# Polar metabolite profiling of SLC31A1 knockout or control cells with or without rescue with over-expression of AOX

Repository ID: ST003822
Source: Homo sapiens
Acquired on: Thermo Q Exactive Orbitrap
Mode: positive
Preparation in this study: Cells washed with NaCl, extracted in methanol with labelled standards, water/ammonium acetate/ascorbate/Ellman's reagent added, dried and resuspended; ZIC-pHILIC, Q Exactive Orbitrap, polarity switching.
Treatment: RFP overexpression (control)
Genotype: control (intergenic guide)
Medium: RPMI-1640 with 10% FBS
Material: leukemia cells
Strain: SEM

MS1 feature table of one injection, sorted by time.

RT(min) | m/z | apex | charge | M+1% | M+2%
18.63 | 429.238 | 2.5e4 | - | - | -
18.63 | 165.113 | 2.5e4 | - | - | -
18.68 | 155.107 | 3.1e4 | - | - | -
18.68 | 279.093 | 2.9e4 | - | - | -
18.68 | 126.128 | 2.7e4 | - | - | -
18.68 | 130.086 | 2.5e4 | - | - | -
18.70 | 128.993 | 4.7e4 | - | - | -
18.70 | 144.975 | 4.1e4 | - | - | -
18.70 | 206.943 | 3.6e4 | - | - | -
18.70 | 192.138 | 2.8e4 | - | - | -
18.70 | 294.227 | 2.5e4 | - | - | -
18.70 | 434.333 | 2.5e4 | - | - | -
18.70 | 397.850 | 2.5e4 | - | - | -
18.70 | 586.756 | 2.4e4 | - | - | -
18.73 | 128.950 | 1.0e5 | - | - | -
18.73 | 128.916 | 4.1e4 | - | - | -
18.73 | 113.071 | 3.5e4 | - | - | -
18.73 | 192.131 | 2.8e4 | - | - | -
18.73 | 767.748 | 2.6e4 | - | - | -
18.75 | 84.044 | 4.1e4 | - | - | -
18.75 | 900.764 | 3.3e4 | - | - | -
18.75 | 858.679 | 3.3e4 | - | - | -
18.75 | 160.016 | 3.0e4 | - | - | -
18.75 | 147.055 | 2.7e4 | - | - | -
18.75 | 809.742 | 2.4e4 | - | - | -
18.78 | 816.781 | 4.2e4 | - | - | -
18.78 | 820.729 | 3.7e4 | - | - | -
18.78 | 792.734 | 3.5e4 | - | - | -
18.78 | 717.771 | 3.3e4 | - | - | -
18.78 | 247.166 | 3.1e4 | - | - | -
18.78 | 132.102 | 2.9e4 | - | - | -
18.78 | 331.208 | 2.7e4 | - | - | -
18.80 | 120.066 | 4.7e4 | - | - | -
18.80 | 798.744 | 4.1e4 | - | - | -
18.83 | 413.265 | 3.4e4 | - | - | -
18.83 | 846.744 | 3.0e4 | - | - | -
18.83 | 199.169 | 2.5e4 | - | - | -
18.86 | 692.779 | 7.2e4 | - | - | -
18.86 | 710.816 | 2.7e4 | - | - | -
18.88 | 526.883 | 7.8e4 | - | - | -
18.91 | 570.845 | 8.0e4 | - | - | -
18.91 | 838.758 | 4.5e4 | - | - | -
18.91 | 698.788 | 4.3e4 | - | - | -
18.91 | 922.747 | 3.7e4 | - | - | -
18.91 | 738.808 | 3.4e4 | - | - | -
18.91 | 804.756 | 3.1e4 | - | - | -
18.91 | 906.771 | 2.6e4 | - | - | -
18.93 | 123.055 | 1.8e5 | - | - | -
18.93 | 654.826 | 5.3e4 | - | - | -
18.93 | 720.773 | 3.4e4 | - | - | -
18.93 | 341.884 | 2.5e4 | - | - | -
18.96 | 486.838 | 1.7e5 | - | - | -
18.96 | 754.777 | 4.7e4 | - | - | -
18.96 | 776.760 | 3.1e4 | - | - | -
18.96 | 191.164 | 2.7e4 | - | - | -
18.99 | 163.133 | 9.1e4 | - | - | -
18.99 | 186.197 | 2.5e4 | - | - | -
18.99 | 860.740 | 2.5e4 | - | - | -
19.01 | 446.845 | 2.9e5 | 1 | 6 | -
19.01 | 716.825 | 4.9e4 | - | - | -
19.01 | 658.772 | 4.3e4 | - | - | -
19.01 | 984.746 | 2.7e4 | - | - | -
19.01 | 139.087 | 2.4e4 | - | - | -
19.04 | 552.812 | 1.3e5 | - | - | -
19.04 | 486.864 | 8.8e4 | - | - | -
19.04 | 128.949 | 6.0e4 | - | - | -
19.04 | 676.804 | 5.1e4 | - | - | -
19.04 | 636.791 | 4.9e4 | - | - | -
19.04 | 592.802 | 4.5e4 | - | - | -
19.04 | 782.770 | 2.7e4 | - | - | -
19.04 | 420.866 | 2.7e4 | - | - | -
19.04 | 100.076 | 2.5e4 | - | - | -
19.06 | 530.830 | 5.8e4 | - | - | -
19.06 | 800.806 | 3.5e4 | - | - | -
19.06 | 136.076 | 2.6e4 | - | - | -
19.09 | 614.806 | 5.4e4 | - | - | -
19.09 | 592.827 | 5.2e4 | - | - | -
19.09 | 176.092 | 3.3e4 | - | - | -
19.12 | 195.123 | 1.1e5 | - | - | -
19.12 | 508.846 | 7.9e4 | - | - | -
19.12 | 632.843 | 5.7e4 | - | - | -
19.12 | 184.073 | 4.5e4 | - | - | -
19.12 | 378.878 | 2.9e4 | - | - | -
19.12 | 358.891 | 2.6e4 | - | - | -
19.14 | 168.123 | 2.8e4 | - | - | -
19.19 | 398.871 | 2.8e4 | - | - | -
19.22 | 480.817 | 2.7e4 | - | - | -
19.25 | 194.085 | 2.6e4 | - | - | -
19.27 | 172.133 | 8.4e4 | - | - | -
19.27 | 208.154 | 6.9e4 | - | - | -
19.30 | 190.050 | 6.6e4 | - | - | -
19.30 | 292.908 | 5.2e4 | - | - | -
19.30 | 217.107 | 2.7e4 | - | - | -
19.32 | 746.712 | 2.5e4 | - | - | -
19.43 | 374.853 | 3.2e4 | - | - | -
19.48 | 282.839 | 8.5e4 | - | - | -
19.48 | 242.910 | 5.2e4 | - | - | -
19.48 | 90.055 | 3.4e4 | - | - | -
19.51 | 152.047 | 1.5e5 | - | - | -
19.53 | 251.185 | 5.2e4 | - | - | -
19.56 | 190.107 | 4.3e4 | - | - | -
19.61 | 244.191 | 7.8e4 | - | - | -
19.64 | 162.076 | 2.8e4 | - | - | -
19.64 | 159.113 | 2.7e4 | - | - | -
19.64 | 338.852 | 2.7e4 | - | - | -
19.64 | 309.227 | 2.6e4 | - | - | -
19.66 | 202.918 | 6.7e4 | - | - | -
19.66 | 322.878 | 3.2e4 | - | - | -
19.69 | 316.870 | 2.7e4 | - | - | -
19.72 | 124.041 | 2.5e4 | - | - | -
19.72 | 282.888 | 2.5e4 | - | - | -
19.74 | 234.923 | 2.9e4 | - | - | -
19.74 | 240.931 | 2.5e4 | - | - | -
19.79 | 362.897 | 6.8e4 | - | - | -
19.79 | 312.900 | 6.5e4 | - | - | -
19.79 | 193.144 | 3.3e4 | - | - | -
19.79 | 382.843 | 2.8e4 | - | - | -
19.79 | 366.868 | 2.5e4 | - | - | -
19.79 | 416.830 | 2.5e4 | - | - | -
19.82 | 462.856 | 2.5e4 | - | - | -
19.85 | 239.139 | 1.7e5 | - | - | -
19.85 | 390.876 | 6.6e4 | - | - | -
19.85 | 394.846 | 3.0e4 | - | - | -
19.85 | 82.014 | 2.7e4 | - | - | -
19.85 | 280.983 | 2.6e4 | - | - | -
19.87 | 102.013 | 2.9e4 | - | - | -
19.90 | 378.872 | 7.9e4 | 1 | 15 | -
19.90 | 226.937 | 6.4e4 | - | - | -
19.90 | 400.855 | 4.0e4 | - | - | -
19.90 | 460.821 | 3.6e4 | - | - | -
19.90 | 179.990 | 2.5e4 | - | - | -
19.92 | 143.040 | 2.7e5 | - | - | -
19.92 | 123.040 | 1.8e5 | - | - | -
19.92 | 218.949 | 9.3e4 | - | - | -
19.92 | 137.050 | 7.4e4 | - | - | -
19.92 | 300.896 | 4.1e4 | - | - | -
19.92 | 164.930 | 4.0e4 | - | - | -
19.92 | 180.045 | 3.1e4 | - | - | -
19.92 | 340.915 | 3.0e4 | - | - | -
19.92 | 202.934 | 2.7e4 | - | - | -
19.92 | 284.920 | 2.5e4 | - | - | -
19.95 | 164.067 | 3.2e5 | - | - | -
19.95 | 161.050 | 2.9e5 | - | - | -
19.95 | 186.944 | 9.4e4 | 1 | 19 | -
19.95 | 315.970 | 9.0e4 | - | - | -
19.95 | 119.040 | 8.4e4 | - | - | -
19.95 | 221.017 | 7.4e4 | - | - | -
19.95 | 375.936 | 4.6e4 | - | - | -
19.95 | 219.983 | 4.2e4 | - | - | -
19.95 | 360.863 | 2.8e4 | - | - | -
19.95 | 214.091 | 2.8e4 | - | - | -
19.95 | 120.972 | 2.6e4 | - | - | -
19.98 | 296.925 | 1.6e5 | - | - | -
19.98 | 179.061 | 1.4e5 | - | - | -
19.98 | 182.078 | 1.3e5 | - | - | -
19.98 | 351.937 | 7.4e4 | - | - | -
19.98 | 198.001 | 7.0e4 | - | - | -
19.98 | 274.994 | 6.4e4 | - | - | -
19.98 | 293.005 | 4.3e4 | - | - | -
19.98 | 422.864 | 4.0e4 | - | - | -
19.98 | 215.028 | 3.9e4 | - | - | -
19.98 | 213.099 | 3.7e4 | - | - | -
19.98 | 418.892 | 3.6e4 | - | - | -
19.98 | 125.038 | 3.1e4 | - | - | -
19.98 | 454.814 | 2.5e4 | - | - | -
